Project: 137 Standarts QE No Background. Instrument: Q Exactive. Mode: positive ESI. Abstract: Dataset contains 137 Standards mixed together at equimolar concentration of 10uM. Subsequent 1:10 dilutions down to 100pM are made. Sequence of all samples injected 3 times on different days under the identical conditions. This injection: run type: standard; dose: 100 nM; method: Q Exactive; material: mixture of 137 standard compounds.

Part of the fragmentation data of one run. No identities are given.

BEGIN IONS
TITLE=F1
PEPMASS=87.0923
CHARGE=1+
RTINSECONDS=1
77.9995 1
85.0074 12
87.0923 100
END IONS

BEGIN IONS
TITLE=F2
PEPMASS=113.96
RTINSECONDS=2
90.9483 100
91.0579 6
108.9587 6
END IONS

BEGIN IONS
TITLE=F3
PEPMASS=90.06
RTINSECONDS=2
77.9994 28
78.9995 5
79.0185 3
84.9464 7
87.0047 96
88.0048 100
END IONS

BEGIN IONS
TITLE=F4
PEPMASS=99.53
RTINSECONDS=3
78.9997 4
79.0549 5
81.0706 23
82.0658 3
85.0403 5
88.0049 100
97.0101 44
END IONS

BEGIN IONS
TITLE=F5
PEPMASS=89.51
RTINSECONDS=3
75.4967 6
77.9994 31
87.0046 100
87.5063 2
END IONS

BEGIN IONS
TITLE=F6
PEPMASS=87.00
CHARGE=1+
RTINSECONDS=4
77.9995 34
84.8652 4
85.0075 100
END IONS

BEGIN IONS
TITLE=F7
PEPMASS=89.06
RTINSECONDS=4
77.9994 31
86.0071 4
87.0046 100
END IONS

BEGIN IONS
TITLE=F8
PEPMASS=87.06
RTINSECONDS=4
76.0022 16
77.9995 33
85.0075 100
END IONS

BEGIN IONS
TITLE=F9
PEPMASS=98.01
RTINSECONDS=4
77.9994 20
86.0070 4
87.0047 100
90.9482 10
96.0099 7
END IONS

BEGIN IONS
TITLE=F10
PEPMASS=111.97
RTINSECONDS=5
79.9972 5
88.0049 6
88.9529 33
89.0026 100
97.0100 3
98.0078 36
111.9688 19
END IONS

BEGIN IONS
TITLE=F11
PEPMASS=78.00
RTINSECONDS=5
75.4967 100
77.9994 98
END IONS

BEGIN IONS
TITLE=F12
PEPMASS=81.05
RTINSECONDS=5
79.0549 100
END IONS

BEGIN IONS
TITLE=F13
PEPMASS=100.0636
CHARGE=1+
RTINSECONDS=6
82.0738 10
83.0862 9
85.0403 100
END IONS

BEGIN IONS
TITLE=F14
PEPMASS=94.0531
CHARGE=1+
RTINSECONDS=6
75.6823 2
76.9457 2
91.6683 2
94.0531 100
END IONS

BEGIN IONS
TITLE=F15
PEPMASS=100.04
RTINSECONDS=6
82.0737 14
83.0861 12
85.0403 100
100.0399 18
END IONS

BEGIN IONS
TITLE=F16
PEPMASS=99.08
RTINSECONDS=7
79.0549 18
81.0705 100
99.0809 29
END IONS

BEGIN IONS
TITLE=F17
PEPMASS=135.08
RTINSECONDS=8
79.0549 24
91.0547 8
93.0452 20
93.0704 13
94.0531 18
95.0497 23
105.0703 7
107.0496 39
107.0859 100
117.0702 3
119.0859 9
135.0803 70
END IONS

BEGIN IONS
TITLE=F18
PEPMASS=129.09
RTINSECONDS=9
83.0498 22
83.0861 100
84.0449 4
87.0447 5
87.0811 4
93.0704 20
97.0654 4
101.0601 15
111.0443 7
111.0809 82
111.1174 5
129.0912 48
END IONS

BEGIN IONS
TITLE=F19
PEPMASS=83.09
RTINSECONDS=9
74.9985 60
75.9975 53
77.9995 66
80.0351 70
83.0863 100
END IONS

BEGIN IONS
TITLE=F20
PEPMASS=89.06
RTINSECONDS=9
77.9994 20
86.0070 4
87.0046 100
END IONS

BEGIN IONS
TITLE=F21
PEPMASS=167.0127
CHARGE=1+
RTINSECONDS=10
84.9603 100
102.9707 11
109.0654 2
115.9702 5
121.1021 2
125.9868 6
138.9858 3
140.9750 2
143.9654 3
143.9751 2
149.0237 16
END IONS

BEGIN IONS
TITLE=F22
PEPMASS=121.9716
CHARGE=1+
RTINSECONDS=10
80.9457 74
98.9561 21
116.9665 100
END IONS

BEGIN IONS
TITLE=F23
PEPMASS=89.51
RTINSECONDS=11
77.9994 31
87.0046 100
END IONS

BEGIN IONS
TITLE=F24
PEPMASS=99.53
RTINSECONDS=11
78.9995 3
79.0186 2
79.0548 2
80.9456 6
81.0705 14
83.0862 2
86.0041 2
87.0046 6
88.0048 100
90.9483 3
97.0101 39
END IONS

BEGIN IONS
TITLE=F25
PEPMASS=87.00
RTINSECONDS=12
77.9994 100
85.0075 33
END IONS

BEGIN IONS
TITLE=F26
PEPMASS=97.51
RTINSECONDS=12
77.0019 31
79.0551 4
79.9495 3
86.0071 100
88.9529 4
90.9483 34
END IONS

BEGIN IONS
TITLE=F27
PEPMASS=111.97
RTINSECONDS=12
88.9528 100
88.9910 10
89.0024 55
98.0077 30
102.0224 13
107.0007 7
111.9689 51
END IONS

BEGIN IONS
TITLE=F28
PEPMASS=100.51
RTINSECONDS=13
76.9337 2
79.9972 5
82.0737 4
82.9425 5
83.0498 54
83.0863 22
86.0040 5
89.0026 100
95.0091 2
98.0079 36
END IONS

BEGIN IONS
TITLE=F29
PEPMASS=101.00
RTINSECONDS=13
82.0119 3
82.9424 8
83.0498 100
83.0866 2
84.0896 3
89.0026 44
90.0012 3
98.0076 16
99.0065 3
END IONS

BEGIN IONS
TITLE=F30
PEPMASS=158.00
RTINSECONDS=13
78.9976 14
97.0081 24
106.9924 86
111.9687 4
113.9643 5
125.0028 100
158.0031 7
END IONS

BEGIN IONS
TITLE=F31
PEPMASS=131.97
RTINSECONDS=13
80.9458 3
80.9933 5
86.0970 14
89.9404 5
90.9037 100
90.9484 20
99.0037 28
103.9559 3
104.0093 4
107.9508 6
108.9142 5
108.9515 9
113.9640 42
121.9665 16
122.0195 62
125.9606 3
126.9239 3
131.9674 4
END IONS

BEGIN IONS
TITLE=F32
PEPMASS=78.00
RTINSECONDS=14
75.4967 100
75.7235 12
77.9995 31
END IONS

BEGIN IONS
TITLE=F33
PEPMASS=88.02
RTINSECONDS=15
77.0020 9
79.0185 12
85.0075 14
86.0076 100
88.0226 34
END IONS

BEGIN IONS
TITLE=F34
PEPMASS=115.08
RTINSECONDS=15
78.9501 3
79.0552 4
81.0734 3
85.0849 3
87.0451 3
88.9694 5
90.9483 13
91.9486 13
97.0653 100
97.1014 5
108.8665 3
END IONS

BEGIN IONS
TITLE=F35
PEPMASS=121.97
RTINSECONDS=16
80.9457 74
98.9562 22
116.9666 100
END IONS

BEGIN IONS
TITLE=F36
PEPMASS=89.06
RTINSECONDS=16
77.9994 30
86.0075 4
87.0047 100
END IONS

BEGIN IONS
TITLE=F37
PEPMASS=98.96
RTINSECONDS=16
77.9993 18
79.0548 3
80.9457 25
81.0706 16
87.0047 100
88.0046 10
90.9483 7
96.0098 8
97.0102 5
98.9562 6
END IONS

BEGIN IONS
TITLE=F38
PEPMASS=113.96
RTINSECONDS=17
79.0548 4
90.9483 100
91.0579 7
96.0811 4
108.9589 7
END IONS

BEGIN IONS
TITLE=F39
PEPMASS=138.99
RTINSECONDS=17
79.9495 25
83.0499 2
93.0706 3
97.9599 11
114.9712 3
115.9704 100
116.9725 4
121.0287 9
138.9861 68
END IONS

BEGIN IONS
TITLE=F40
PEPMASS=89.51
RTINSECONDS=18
75.4968 6
77.9995 27
87.0047 100
87.5062 3
END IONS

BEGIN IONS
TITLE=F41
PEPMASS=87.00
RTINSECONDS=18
77.9995 100
85.0078 42
END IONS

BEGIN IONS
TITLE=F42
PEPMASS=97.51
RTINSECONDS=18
77.0020 23
78.9784 3
79.0548 4
79.9495 16
86.0073 100
88.9531 11
90.9483 35
95.0093 5
END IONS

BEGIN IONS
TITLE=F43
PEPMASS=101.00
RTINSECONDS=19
82.9424 8
83.0498 100
83.0862 3
89.0027 26
98.0078 10
99.0064 2
END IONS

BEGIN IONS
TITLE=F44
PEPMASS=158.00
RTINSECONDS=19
78.9977 11
97.0081 20
106.9924 91
111.9687 7
125.0028 100
158.0033 5
END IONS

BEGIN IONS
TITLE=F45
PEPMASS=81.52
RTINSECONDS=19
79.0187 75
79.0549 100
END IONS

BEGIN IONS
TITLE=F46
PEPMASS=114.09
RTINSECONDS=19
79.0549 5
90.9483 100
91.0580 4
96.0812 3
108.9587 8
114.0917 86
END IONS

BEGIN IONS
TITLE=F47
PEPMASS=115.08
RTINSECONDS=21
76.0480 3
78.9503 4
79.0548 4
90.9484 15
91.9486 11
97.0293 4
97.0654 100
97.1015 3
END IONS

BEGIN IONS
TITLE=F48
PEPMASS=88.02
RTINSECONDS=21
77.0020 23
86.0073 100
88.0222 26
END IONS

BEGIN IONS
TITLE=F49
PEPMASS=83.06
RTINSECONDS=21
80.0351 65
83.0608 100
END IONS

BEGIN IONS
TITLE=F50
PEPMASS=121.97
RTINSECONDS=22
80.9457 70
98.9561 20
116.9666 100
END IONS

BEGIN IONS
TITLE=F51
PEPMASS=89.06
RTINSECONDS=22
77.9994 28
86.0075 5
87.0047 100
END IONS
